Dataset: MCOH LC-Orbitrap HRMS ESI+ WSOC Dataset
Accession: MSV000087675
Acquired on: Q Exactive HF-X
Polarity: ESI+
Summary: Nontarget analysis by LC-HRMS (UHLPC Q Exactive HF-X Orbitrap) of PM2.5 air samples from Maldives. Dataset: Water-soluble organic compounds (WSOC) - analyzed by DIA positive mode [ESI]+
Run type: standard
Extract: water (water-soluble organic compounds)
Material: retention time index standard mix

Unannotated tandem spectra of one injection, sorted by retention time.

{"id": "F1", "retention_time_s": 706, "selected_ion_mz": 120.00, "productMz": [100.025, 70.065, 54.034, 58.065, 59.073, 101.032, 118.086, 58.995, 60.045, 68.050, 65.039, 75.029, 57.987, 55.055, 91.059, 67.054, 100.079, 116.053, 61.011, 71.073, 69.057, 53.039, 59.967, 101.027, 56.050, 79.059, 102.020, 81.077], "ab": [1000, 522, 428, 315, 246, 204, 183, 134, 119, 118, 102, 100, 87, 81, 74, 73, 70, 68, 66, 65, 63, 56, 53, 50, 50, 50, 46, 44]}

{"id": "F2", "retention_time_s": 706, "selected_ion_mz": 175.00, "productMz": [75.029, 118.086, 73.076, 62.929, 83.093, 138.993, 55.055, 91.059, 59.049, 65.039, 119.049, 58.065, 71.060, 95.090, 81.077, 98.979, 140.991, 100.116, 107.087, 59.061, 67.054, 64.927, 63.929, 93.074, 135.044, 116.986, 79.059, 95.054], "ab": [1000, 508, 389, 358, 354, 338, 302, 299, 276, 249, 218, 216, 194, 191, 167, 167, 162, 156, 151, 145, 144, 143, 140, 133, 133, 130, 122, 115]}

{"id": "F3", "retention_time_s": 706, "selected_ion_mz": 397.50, "productMz": [59.061, 75.029, 213.067, 114.091, 89.066, 62.929, 121.966, 178.988, 133.086, 69.070, 96.085, 79.059, 55.055, 253.007, 91.060, 149.024, 340.260, 322.249, 64.927, 71.086, 123.965, 215.128, 87.050, 180.986, 67.054, 81.077, 57.070, 164.921], "ab": [1000, 589, 413, 169, 142, 123, 116, 115, 106, 94, 91, 90, 82, 75, 73, 67, 64, 61, 60, 59, 57, 54, 53, 50, 50, 48, 46, 43]}

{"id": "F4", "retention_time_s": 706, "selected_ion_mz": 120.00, "productMz": [100.025, 70.065, 54.034, 58.065, 59.073, 101.032, 118.086, 60.045, 58.995, 71.073, 75.029, 65.039, 68.050, 100.079, 57.987, 91.059, 67.054, 55.055, 61.011, 116.053, 79.059, 69.057, 56.050, 53.039, 59.967, 98.988, 58.029, 81.077], "ab": [1000, 512, 397, 370, 272, 200, 186, 136, 122, 116, 114, 110, 103, 103, 90, 87, 81, 81, 65, 62, 60, 59, 56, 55, 54, 53, 49, 47]}

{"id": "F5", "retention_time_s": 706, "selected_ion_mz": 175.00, "productMz": [75.029, 118.086, 62.929, 73.076, 83.093, 91.059, 55.055, 138.993, 65.039, 59.049, 58.065, 119.049, 95.090, 71.060, 64.927, 98.979, 81.077, 93.074, 63.929, 107.087, 100.116, 59.061, 135.044, 67.054, 140.991, 116.986, 79.059, 95.054], "ab": [1000, 594, 471, 461, 434, 390, 378, 372, 304, 258, 257, 254, 242, 231, 230, 220, 214, 206, 205, 203, 201, 198, 182, 176, 175, 174, 158, 151]}

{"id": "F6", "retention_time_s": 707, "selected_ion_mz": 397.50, "productMz": [59.061, 75.029, 213.067, 62.929, 114.091, 121.966, 89.066, 133.086, 178.988, 69.070, 96.085, 79.059, 340.260, 253.007, 64.927, 91.059, 322.249, 149.023, 123.964, 55.055, 215.128, 87.050, 71.086, 81.077, 177.112, 180.986, 128.954, 57.070], "ab": [1000, 493, 304, 165, 160, 140, 136, 120, 108, 88, 84, 81, 77, 76, 74, 69, 69, 67, 65, 65, 56, 56, 56, 48, 47, 47, 45, 44]}

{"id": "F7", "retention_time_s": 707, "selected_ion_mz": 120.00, "productMz": [100.025, 70.065, 54.034, 58.065, 59.073, 118.086, 101.032, 71.073, 60.045, 65.039, 58.995, 100.079, 67.054, 68.050, 91.059, 55.055, 75.029, 57.987, 61.011, 56.050, 79.059, 53.039, 69.057, 116.053, 58.029, 98.988, 59.061, 101.027], "ab": [1000, 611, 412, 387, 326, 215, 211, 167, 165, 139, 136, 125, 117, 113, 107, 102, 99, 95, 81, 81, 73, 73, 65, 61, 60, 59, 56, 53]}

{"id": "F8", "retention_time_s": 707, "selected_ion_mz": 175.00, "productMz": [75.029, 118.086, 138.993, 73.076, 62.929, 83.093, 55.055, 91.059, 65.039, 140.991, 58.065, 59.061, 64.927, 71.060, 119.049, 100.116, 59.049, 95.090, 98.979, 63.929, 81.077, 135.044, 107.087, 93.074, 116.986, 67.054, 155.154, 79.059], "ab": [1000, 864, 800, 702, 693, 586, 484, 481, 365, 364, 352, 333, 332, 322, 318, 284, 283, 275, 263, 255, 251, 249, 238, 221, 213, 203, 197, 191]}

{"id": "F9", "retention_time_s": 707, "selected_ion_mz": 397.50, "productMz": [59.061, 75.029, 213.067, 114.091, 62.929, 89.066, 133.086, 121.966, 69.070, 79.059, 96.085, 149.024, 178.988, 55.055, 91.059, 340.260, 71.086, 322.249, 64.927, 253.007, 123.964, 87.050, 67.054, 57.070, 81.077, 101.062, 177.112, 69.034], "ab": [1000, 303, 176, 153, 111, 108, 96, 89, 86, 80, 78, 77, 69, 63, 56, 56, 54, 53, 53, 47, 43, 43, 40, 39, 37, 37, 36, 35]}

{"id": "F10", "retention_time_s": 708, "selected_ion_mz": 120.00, "productMz": [100.025, 70.065, 58.065, 54.034, 59.073, 71.073, 118.086, 60.045, 101.032, 65.039, 100.079, 55.055, 58.995, 91.059, 68.050, 75.029, 56.050, 67.054, 79.059, 53.039, 57.987, 61.011, 58.029, 59.061, 98.988, 69.057, 116.053, 59.967], "ab": [1000, 672, 487, 426, 383, 252, 250, 237, 198, 166, 161, 156, 142, 141, 133, 122, 117, 116, 110, 102, 102, 84, 81, 78, 74, 69, 64, 62]}

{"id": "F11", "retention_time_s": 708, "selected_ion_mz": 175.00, "productMz": [75.029, 118.086, 83.093, 73.076, 91.059, 55.055, 62.929, 138.993, 65.039, 59.061, 58.065, 119.049, 71.060, 81.077, 95.090, 98.979, 59.049, 93.074, 116.986, 100.116, 63.929, 107.087, 67.054, 135.044, 64.927, 79.059, 140.991, 105.071], "ab": [1000, 928, 711, 669, 658, 584, 573, 553, 486, 480, 425, 403, 374, 344, 340, 329, 325, 322, 308, 301, 301, 295, 294, 271, 259, 252, 250, 236]}

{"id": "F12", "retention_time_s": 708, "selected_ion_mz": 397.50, "productMz": [59.061, 75.029, 114.091, 213.067, 89.066, 62.929, 133.086, 69.070, 96.085, 149.024, 79.059, 121.966, 178.988, 55.055, 91.059, 340.260, 322.249, 253.007, 71.086, 87.050, 81.077, 123.964, 65.039, 69.034, 64.927, 67.054, 128.954, 101.062], "ab": [1000, 220, 139, 129, 98, 87, 86, 80, 78, 76, 75, 71, 65, 58, 57, 55, 49, 45, 45, 39, 39, 38, 36, 36, 36, 34, 34, 33]}

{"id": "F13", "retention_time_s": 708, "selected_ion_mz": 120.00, "productMz": [100.025, 70.065, 58.065, 59.073, 54.034, 118.086, 71.073, 60.045, 101.032, 100.079, 91.059, 65.039, 55.055, 67.054, 68.050, 56.050, 58.995, 75.029, 53.039, 79.059, 57.987, 59.061, 98.988, 58.029, 61.011, 81.077, 95.065, 69.057], "ab": [1000, 678, 566, 473, 389, 328, 269, 256, 208, 176, 174, 171, 169, 141, 131, 128, 126, 111, 109, 99, 95, 90, 88, 86, 77, 74, 72, 70]}

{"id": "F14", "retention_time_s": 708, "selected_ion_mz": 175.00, "productMz": [118.086, 75.029, 62.929, 83.093, 73.076, 138.993, 91.059, 55.055, 59.061, 65.039, 119.049, 58.065, 71.060, 63.929, 81.077, 64.927, 98.979, 100.116, 140.991, 95.090, 116.986, 93.074, 59.049, 107.087, 67.054, 135.044, 79.059, 95.054], "ab": [1000, 796, 748, 731, 700, 681, 664, 623, 513, 487, 464, 447, 422, 352, 350, 345, 344, 330, 312, 311, 310, 307, 306, 298, 283, 279, 260, 258]}

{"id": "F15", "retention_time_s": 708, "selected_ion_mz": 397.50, "productMz": [59.061, 75.029, 114.091, 89.066, 69.070, 62.929, 213.067, 96.085, 149.023, 79.059, 133.086, 55.055, 121.966, 91.059, 340.260, 71.086, 178.988, 322.249, 64.927, 87.050, 65.039, 57.070, 67.054, 69.034, 81.077, 177.112, 253.007, 128.954], "ab": [1000, 169, 146, 93, 85, 81, 79, 77, 74, 71, 67, 59, 56, 52, 50, 48, 47, 44, 40, 40, 40, 35, 34, 34, 33, 31, 31, 31]}

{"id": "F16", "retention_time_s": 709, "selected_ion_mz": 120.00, "productMz": [100.025, 58.065, 70.065, 59.073, 54.034, 118.086, 60.045, 71.073, 100.079, 101.032, 55.055, 91.059, 65.039, 67.054, 56.050, 59.061, 68.050, 79.059, 58.995, 62.929, 53.039, 98.988, 75.029, 81.077, 95.065, 57.987, 58.029, 61.011], "ab": [1000, 849, 733, 642, 431, 431, 351, 337, 223, 217, 197, 195, 181, 165, 163, 145, 145, 141, 139, 133, 131, 117, 109, 103, 97, 92, 92, 90]}

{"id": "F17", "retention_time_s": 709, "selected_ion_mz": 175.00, "productMz": [118.086, 138.993, 62.929, 73.076, 83.093, 75.029, 91.059, 55.055, 59.061, 65.039, 58.065, 119.049, 71.060, 64.927, 140.991, 81.077, 63.929, 95.090, 135.044, 98.979, 100.116, 93.074, 116.986, 67.054, 79.059, 107.087, 59.049, 95.053], "ab": [1000, 893, 862, 701, 674, 635, 631, 552, 464, 445, 429, 394, 393, 375, 368, 301, 297, 292, 291, 277, 273, 271, 268, 263, 249, 248, 245, 237]}

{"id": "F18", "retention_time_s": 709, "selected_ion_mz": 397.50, "productMz": [59.061, 114.091, 75.029, 89.066, 69.070, 133.086, 149.024, 96.085, 79.059, 322.249, 213.067, 340.260, 55.055, 91.060, 62.929, 71.086, 87.050, 121.966, 81.077, 57.070, 128.954, 101.062, 178.988, 67.054, 69.034, 164.921, 177.112, 65.039], "ab": [1000, 147, 108, 91, 85, 83, 77, 76, 71, 59, 58, 55, 54, 51, 48, 47, 41, 39, 36, 35, 34, 34, 33, 32, 32, 32, 29, 27]}

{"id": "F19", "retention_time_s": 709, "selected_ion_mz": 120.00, "productMz": [100.025, 58.065, 70.065, 59.073, 118.086, 54.034, 71.073, 60.045, 100.079, 55.055, 91.059, 101.032, 67.054, 59.061, 65.039, 56.050, 68.050, 53.039, 98.988, 79.059, 58.995, 58.029, 62.929, 75.029, 95.065, 61.011, 57.987, 81.077], "ab": [1000, 974, 915, 732, 499, 476, 456, 425, 322, 242, 242, 213, 205, 199, 191, 189, 171, 162, 161, 151, 149, 147, 130, 123, 118, 110, 109, 108]}

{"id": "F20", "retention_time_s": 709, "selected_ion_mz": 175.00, "productMz": [118.086, 138.993, 62.929, 73.076, 83.093, 91.059, 55.055, 59.061, 75.029, 58.065, 119.049, 65.039, 71.060, 63.929, 81.077, 64.927, 98.979, 135.044, 116.986, 140.991, 95.090, 93.074, 107.087, 67.054, 100.116, 95.054, 79.059, 59.049], "ab": [1000, 934, 894, 825, 782, 750, 748, 697, 666, 537, 533, 526, 495, 454, 436, 429, 379, 377, 372, 371, 354, 354, 318, 308, 308, 290, 289, 274]}

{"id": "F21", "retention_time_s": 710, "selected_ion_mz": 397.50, "productMz": [59.061, 114.091, 75.029, 69.070, 89.066, 96.085, 133.086, 79.059, 149.024, 55.055, 322.249, 340.260, 62.929, 91.059, 213.067, 71.086, 87.050, 81.077, 57.070, 101.062, 67.054, 164.921, 121.966, 128.954, 69.034, 99.047, 178.988, 65.039], "ab": [1000, 147, 84, 82, 82, 76, 75, 71, 66, 55, 52, 52, 46, 46, 42, 40, 38, 37, 34, 34, 33, 33, 32, 29, 28, 27, 27, 27]}

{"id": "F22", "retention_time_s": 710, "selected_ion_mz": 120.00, "productMz": [58.065, 100.025, 59.073, 70.065, 118.086, 71.073, 60.045, 54.034, 55.055, 91.059, 100.079, 56.050, 59.061, 65.039, 101.032, 62.929, 67.054, 53.039, 98.988, 68.050, 79.059, 58.995, 58.029, 75.029, 95.065, 81.077, 95.053, 57.987], "ab": [1000, 803, 784, 751, 566, 380, 377, 365, 240, 233, 231, 212, 203, 188, 172, 170, 170, 159, 157, 150, 147, 146, 121, 107, 98, 97, 92, 85]}

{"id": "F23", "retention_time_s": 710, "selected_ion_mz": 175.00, "productMz": [118.086, 62.929, 138.993, 83.093, 91.059, 55.055, 73.076, 59.061, 58.065, 65.039, 119.049, 75.029, 71.060, 81.077, 98.979, 140.991, 64.927, 135.044, 63.929, 116.986, 93.074, 67.054, 120.081, 95.090, 95.053, 100.116, 107.087, 79.059], "ab": [1000, 840, 799, 778, 764, 692, 688, 669, 558, 552, 545, 518, 474, 440, 406, 386, 385, 381, 378, 371, 341, 329, 310, 305, 302, 293, 293, 283]}

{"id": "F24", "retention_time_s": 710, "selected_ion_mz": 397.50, "productMz": [59.061, 114.091, 89.066, 96.085, 69.070, 133.086, 79.059, 75.029, 322.249, 340.260, 149.023, 55.055, 91.059, 87.050, 71.086, 62.929, 81.077, 67.054, 101.062, 128.954, 57.070, 164.921, 121.966, 213.067, 177.112, 65.039, 85.108, 99.047], "ab": [1000, 155, 94, 79, 76, 74, 66, 64, 61, 58, 55, 53, 44, 42, 41, 40, 36, 34, 33, 32, 32, 32, 31, 31, 29, 27, 27, 26]}

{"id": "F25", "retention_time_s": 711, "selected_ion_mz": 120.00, "productMz": [58.065, 59.073, 70.065, 100.025, 118.086, 71.073, 60.045, 54.034, 100.079, 91.059, 55.055, 59.061, 56.050, 67.054, 65.039, 62.929, 98.988, 53.039, 79.059, 101.032, 58.029, 68.050, 95.065, 58.995, 81.077, 75.029, 61.011, 69.070], "ab": [1000, 768, 745, 709, 593, 462, 396, 294, 277, 244, 235, 223, 221, 180, 173, 170, 161, 160, 157, 147, 142, 135, 131, 106, 103, 93, 88, 82]}

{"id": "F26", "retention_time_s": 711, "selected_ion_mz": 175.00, "productMz": [138.993, 118.086, 62.929, 83.093, 91.059, 73.076, 55.055, 59.061, 58.065, 65.039, 140.991, 71.060, 119.049, 75.029, 64.927, 98.979, 63.929, 81.077, 135.044, 67.054, 116.986, 120.081, 93.074, 95.090, 95.053, 79.059, 107.087, 53.039], "ab": [1000, 932, 761, 667, 660, 642, 598, 595, 464, 447, 442, 437, 423, 385, 354, 342, 341, 339, 316, 279, 272, 269, 266, 264, 254, 246, 233, 216]}

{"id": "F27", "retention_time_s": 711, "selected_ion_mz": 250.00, "productMz": [59.061, 75.029, 127.016, 91.059, 71.060, 93.074, 113.000, 65.039, 79.059, 62.929, 55.055, 95.054, 83.093, 60.064, 95.090, 77.041, 107.087, 53.039, 98.979, 165.055, 115.054, 81.077, 121.065, 123.081, 101.062, 76.024, 105.046, 103.035], "ab": [1000, 140, 114, 49, 34, 31, 27, 26, 26, 24, 24, 23, 22, 22, 21, 19, 18, 18, 18, 17, 17, 16, 15, 14, 14, 14, 14, 14]}

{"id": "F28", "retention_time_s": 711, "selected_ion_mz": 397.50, "productMz": [59.061, 114.091, 96.085, 69.070, 89.066, 133.086, 79.059, 149.023, 55.055, 91.059, 322.249, 340.260, 71.086, 87.050, 75.029, 81.077, 67.054, 164.921, 57.070, 101.062, 62.929, 128.954, 99.048, 105.071, 85.108, 113.107, 177.112, 95.053], "ab": [1000, 151, 81, 80, 79, 72, 71, 53, 52, 48, 46, 44, 41, 40, 36, 34, 33, 32, 32, 31, 29, 26, 25, 25, 24, 24, 24, 22]}

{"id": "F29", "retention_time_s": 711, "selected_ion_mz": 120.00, "productMz": [58.065, 59.073, 70.065, 100.025, 118.086, 60.045, 71.073, 55.055, 100.079, 91.059, 59.061, 54.034, 56.050, 67.054, 65.039, 98.988, 53.039, 79.059, 95.065, 58.029, 68.050, 101.032, 62.929, 95.053, 81.077, 58.995, 69.070, 61.011], "ab": [1000, 753, 677, 568, 547, 476, 448, 273, 272, 249, 234, 234, 197, 188, 175, 171, 155, 155, 137, 134, 129, 121, 112, 101, 98, 84, 83, 82]}

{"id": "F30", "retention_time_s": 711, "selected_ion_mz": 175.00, "productMz": [62.929, 118.086, 138.993, 91.059, 59.061, 83.093, 55.055, 73.076, 58.065, 65.039, 64.927, 119.049, 71.060, 81.077, 140.991, 135.044, 116.986, 98.979, 67.054, 63.929, 93.074, 75.029, 120.081, 95.053, 79.059, 95.090, 107.087, 105.071], "ab": [1000, 891, 789, 696, 689, 651, 620, 561, 481, 458, 453, 447, 436, 391, 373, 335, 318, 309, 307, 306, 292, 276, 263, 261, 259, 258, 240, 227]}
